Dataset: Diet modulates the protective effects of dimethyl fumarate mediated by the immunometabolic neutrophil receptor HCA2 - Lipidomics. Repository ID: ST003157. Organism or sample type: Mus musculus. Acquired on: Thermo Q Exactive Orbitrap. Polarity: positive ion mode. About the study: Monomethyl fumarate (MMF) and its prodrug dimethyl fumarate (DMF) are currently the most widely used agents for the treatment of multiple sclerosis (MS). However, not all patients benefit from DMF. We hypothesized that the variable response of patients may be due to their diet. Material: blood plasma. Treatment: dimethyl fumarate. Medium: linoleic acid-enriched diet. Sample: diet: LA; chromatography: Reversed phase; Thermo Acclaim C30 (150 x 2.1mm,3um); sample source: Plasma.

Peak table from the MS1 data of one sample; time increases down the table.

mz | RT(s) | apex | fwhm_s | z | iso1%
1058.183 | 321 | 3.5e5 | 33 | - | -
1046.169 | 321 | 2.9e5 | 47 | - | -
678.515 | 321 | 2.9e5 | 10 | - | -
888.080 | 321 | 2.5e5 | 29 | - | -
1094.698 | 321 | 2.4e5 | 48 | - | -
586.420 | 321 | 2.3e5 | 12 | - | -
832.546 | 321 | 2.3e5 | 29 | - | -
1068.939 | 321 | 2.2e5 | 28 | 2 | 96
888.836 | 321 | 2.2e5 | 55 | - | -
984.630 | 321 | 2.2e5 | 51 | 2 | 72
538.423 | 324 | 4.3e6 | 12 | 1 | 32
991.893 | 324 | 7.5e5 | 33 | - | -
663.507 | 324 | 7.4e5 | 12 | 1 | 37
1013.906 | 324 | 7.2e5 | 31 | - | -
980.634 | 324 | 6.7e5 | 44 | - | -
968.872 | 324 | 6.1e5 | 42 | - | -
969.124 | 324 | 6.0e5 | 42 | - | -
560.405 | 324 | 5.6e5 | 11 | 1 | 31
1023.904 | 324 | 4.1e5 | 40 | 2 | 91
1035.162 | 324 | 4.0e5 | 52 | 2 | 91
1014.659 | 324 | 3.9e5 | 29 | - | -
1012.649 | 324 | 3.2e5 | 33 | 2 | 144
924.594 | 324 | 3.0e5 | 72 | - | -
876.568 | 324 | 2.4e5 | 65 | - | -
1014.158 | 325 | 6.7e5 | 31 | - | -
1002.394 | 325 | 4.5e5 | 39 | - | -
843.803 | 325 | 2.4e5 | 41 | - | -
991.641 | 328 | 6.0e5 | 41 | 2 | 127
1024.912 | 328 | 5.4e5 | 39 | 2 | 104
451.339 | 330 | 3.1e6 | 9 | 1 | 28
992.396 | 330 | 6.0e5 | 31 | - | -
1014.408 | 330 | 5.4e5 | 29 | - | -
925.098 | 330 | 5.2e5 | 45 | - | -
946.608 | 330 | 3.7e5 | 59 | 2 | 153
1025.667 | 330 | 3.6e5 | 24 | - | -
981.138 | 331 | 8.5e5 | 35 | 1 | 13
1002.900 | 331 | 7.1e5 | 31 | 2 | 85
936.609 | 331 | 6.6e5 | 42 | - | -
879.690 | 331 | 5.9e5 | 7 | - | -
958.117 | 331 | 5.8e5 | 50 | - | -
979.879 | 331 | 5.5e5 | 54 | - | -
969.375 | 331 | 5.5e5 | 47 | 2 | 158
946.860 | 331 | 5.2e5 | 57 | - | -
510.451 | 331 | 5.1e5 | 11 | 1 | 38
913.840 | 331 | 3.7e5 | 47 | - | -
411.346 | 331 | 2.5e5 | 7 | - | -
1003.151 | 332 | 8.4e5 | 42 | - | -
980.887 | 332 | 8.4e5 | 35 | 2 | 70
947.868 | 332 | 7.9e5 | 38 | 2 | 65
969.628 | 332 | 7.5e5 | 52 | 2 | 119
684.502 | 332 | 6.3e5 | 9 | 1 | 36
957.866 | 332 | 5.8e5 | 49 | 2 | 89
790.560 | 332 | 5.3e5 | 9 | 1 | 41
924.847 | 332 | 4.6e5 | 50 | - | -
903.085 | 332 | 3.9e5 | 45 | - | -
1045.677 | 332 | 2.8e5 | 32 | - | -
590.455 | 332 | 2.5e5 | 9 | - | -
552.196 | 332 | 2.2e5 | 7 | - | -
821.789 | 332 | 2.2e5 | 35 | - | -
959.629 | 334 | 4.3e5 | 41 | - | -
959.125 | 336 | 9.1e5 | 40 | - | -
1233.731 | 336 | 8.9e5 | 10 | 1 | 66
816.575 | 336 | 7.2e5 | 33 | - | -
981.641 | 336 | 4.2e5 | 43 | - | -
1255.713 | 336 | 4.0e5 | 8 | - | -
484.436 | 336 | 2.9e5 | 11 | - | -
948.119 | 338 | 8.5e5 | 39 | - | -
937.113 | 338 | 7.3e5 | 42 | - | -
936.104 | 338 | 5.2e5 | 57 | - | -
935.853 | 338 | 5.1e5 | 52 | 2 | 93
914.848 | 338 | 4.8e5 | 45 | - | -
925.350 | 338 | 4.4e5 | 50 | - | -
903.590 | 338 | 4.1e5 | 53 | 1 | 53
926.608 | 338 | 3.2e5 | 36 | - | -
789.023 | 338 | 3.1e5 | 61 | - | -
1213.786 | 338 | 2.8e5 | 38 | - | -
1001.322 | 338 | 2.2e5 | 36 | 3 | 197
651.384 | 340 | 1.2e6 | 8 | - | -
926.107 | 340 | 6.7e5 | 35 | - | -
855.061 | 340 | 3.4e5 | 49 | - | -
959.877 | 340 | 2.2e5 | 27 | - | -
624.447 | 342 | 1.2e6 | 10 | 1 | 46
877.576 | 342 | 4.3e5 | 51 | 2 | 80
629.402 | 342 | 4.2e5 | 8 | - | -
937.616 | 342 | 3.7e5 | 40 | - | -
441.297 | 342 | 3.6e5 | 38 | - | -
986.645 | 342 | 2.9e5 | 39 | 3 | 182
914.092 | 344 | 4.8e5 | 50 | - | -
904.094 | 344 | 4.3e5 | 39 | - | -
866.068 | 344 | 3.6e5 | 48 | 1 | 72
1031.006 | 344 | 3.3e5 | 29 | - | -
903.337 | 344 | 3.3e5 | 53 | 2 | 170
842.590 | 344 | 3.3e5 | 12 | - | -
1198.774 | 344 | 3.2e5 | 39 | - | -
480.278 | 346 | 6.0e6 | 11 | 1 | 25
738.534 | 346 | 3.8e6 | 11 | 1 | 45
498.288 | 346 | 3.3e6 | 11 | 1 | 26
462.267 | 346 | 1.8e6 | 11 | - | -
1477.064 | 346 | 1.7e6 | 7 | - | -
774.564 | 346 | 1.2e6 | 17 | 1 | 57
1521.028 | 346 | 1.2e6 | 7 | - | -
1407.021 | 346 | 1.1e6 | 8 | 1 | 67
1429.003 | 346 | 9.9e5 | 8 | 1 | 91
822.566 | 346 | 9.6e5 | 11 | 1 | 63
737.482 | 346 | 9.1e5 | 13 | 1 | 37
822.293 | 346 | 8.9e5 | 39 | - | -
685.468 | 346 | 8.6e5 | 11 | - | -
925.854 | 346 | 7.8e5 | 41 | 2 | 91
855.566 | 346 | 6.1e5 | 25 | - | -
844.056 | 346 | 5.8e5 | 23 | 2 | 128
629.502 | 346 | 4.9e5 | 10 | - | -
1149.481 | 346 | 4.2e5 | 11 | 1 | 48
871.074 | 346 | 4.2e5 | 18 | - | -
833.048 | 346 | 4.2e5 | 50 | - | -
948.622 | 346 | 4.1e5 | 42 | - | -
888.584 | 346 | 3.9e5 | 51 | 2 | 58
817.578 | 346 | 3.8e5 | 29 | - | -
914.343 | 346 | 3.8e5 | 53 | - | -
892.330 | 346 | 3.8e5 | 53 | 2 | 134
1016.331 | 346 | 3.7e5 | 31 | - | -
881.829 | 346 | 3.6e5 | 38 | 2 | 83
986.461 | 346 | 3.5e5 | 11 | - | -
1199.110 | 346 | 3.4e5 | 31 | 3 | 111
935.601 | 346 | 3.4e5 | 61 | - | -
886.561 | 346 | 3.3e5 | 16 | - | -
848.808 | 346 | 3.0e5 | 26 | - | -
309.278 | 346 | 2.9e5 | 80 | - | -
881.072 | 346 | 2.9e5 | 42 | 2 | 142
1258.146 | 346 | 2.9e5 | 26 | - | -
971.970 | 346 | 2.8e5 | 32 | 3 | 188
897.317 | 346 | 2.7e5 | 16 | - | -
891.575 | 346 | 2.6e5 | 77 | 2 | 151
932.607 | 346 | 2.5e5 | 42 | - | -
1169.424 | 346 | 2.4e5 | 49 | 3 | 127
826.795 | 346 | 2.4e5 | 25 | - | -
1153.741 | 346 | 2.3e5 | 46 | - | -
1154.076 | 346 | 2.3e5 | 46 | - | -
760.516 | 348 | 6.4e6 | 11 | 1 | 43
782.497 | 348 | 5.6e6 | 11 | 1 | 49
776.580 | 348 | 3.2e6 | 12 | 1 | 56
798.563 | 348 | 2.4e6 | 12 | 1 | 53
610.421 | 348 | 2.3e6 | 11 | 1 | 29
750.507 | 348 | 1.7e6 | 11 | 1 | 55
850.484 | 348 | 1.6e6 | 11 | 1 | 40
1128.735 | 348 | 9.2e5 | 9 | - | -
688.432 | 348 | 8.8e5 | 9 | - | -
918.472 | 348 | 8.2e5 | 14 | 1 | 50
796.548 | 348 | 8.1e5 | 16 | 1 | 49
915.352 | 348 | 7.4e5 | 15 | - | -
820.548 | 348 | 7.4e5 | 16 | 1 | 58
925.603 | 348 | 7.2e5 | 42 | - | -
772.490 | 348 | 7.1e5 | 10 | - | -
780.553 | 348 | 6.4e5 | 14 | - | -
844.306 | 348 | 6.2e5 | 46 | 2 | 73
720.520 | 348 | 6.2e5 | 11 | - | -
546.353 | 348 | 5.5e5 | 14 | - | -
838.558 | 348 | 4.4e5 | 14 | - | -
921.599 | 348 | 4.1e5 | 31 | - | -
942.954 | 348 | 3.9e5 | 29 | - | -
818.589 | 348 | 3.9e5 | 26 | 1 | 55
880.821 | 348 | 3.9e5 | 19 | 2 | 61
888.332 | 348 | 3.8e5 | 22 | - | -
1127.499 | 348 | 3.8e5 | 10 | - | -
1140.408 | 348 | 3.7e5 | 27 | - | -
1105.518 | 348 | 3.5e5 | 11 | - | -
840.574 | 348 | 3.4e5 | 11 | - | -
1213.448 | 348 | 3.3e5 | 16 | 1 | 69
1214.120 | 348 | 3.2e5 | 24 | - | -
877.074 | 348 | 3.2e5 | 50 | - | -
767.511 | 348 | 3.2e5 | 50 | - | -
848.553 | 348 | 3.1e5 | 35 | - | -
818.036 | 348 | 3.0e5 | 24 | 2 | 77
849.544 | 348 | 3.0e5 | 74 | - | -
957.294 | 348 | 2.9e5 | 36 | 3 | 168
867.475 | 348 | 2.9e5 | 10 | - | -
770.532 | 348 | 2.7e5 | 14 | - | -
806.569 | 348 | 2.6e5 | 18 | - | -
840.456 | 348 | 2.6e5 | 8 | - | -
827.529 | 348 | 2.6e5 | 23 | - | -
1155.754 | 348 | 2.5e5 | 26 | - | -
1125.397 | 348 | 2.5e5 | 39 | 3 | 109
870.066 | 348 | 2.5e5 | 53 | 2 | 150
1139.734 | 348 | 2.5e5 | 55 | 1 | 113
1197.767 | 348 | 2.5e5 | 27 | - | -
910.344 | 348 | 2.4e5 | 67 | - | -
921.352 | 348 | 2.3e5 | 45 | 2 | 95
1154.411 | 348 | 2.3e5 | 53 | 3 | 124
1036.478 | 348 | 2.2e5 | 10 | - | -
695.510 | 351 | 1.3e7 | 12 | 1 | 42
628.431 | 351 | 4.3e6 | 12 | 1 | 34
338.341 | 351 | 1.7e6 | 12 | - | -
613.384 | 351 | 1.2e6 | 9 | - | -
740.445 | 351 | 1.2e6 | 15 | 1 | 49
824.579 | 351 | 8.2e5 | 16 | 1 | 47
772.548 | 351 | 8.0e5 | 20 | 1 | 53
915.100 | 351 | 6.2e5 | 39 | 2 | 73
746.532 | 351 | 5.0e5 | 9 | - | -
855.312 | 351 | 4.9e5 | 52 | 2 | 80
866.319 | 351 | 4.4e5 | 54 | 2 | 77
834.054 | 351 | 4.2e5 | 25 | 2 | 54
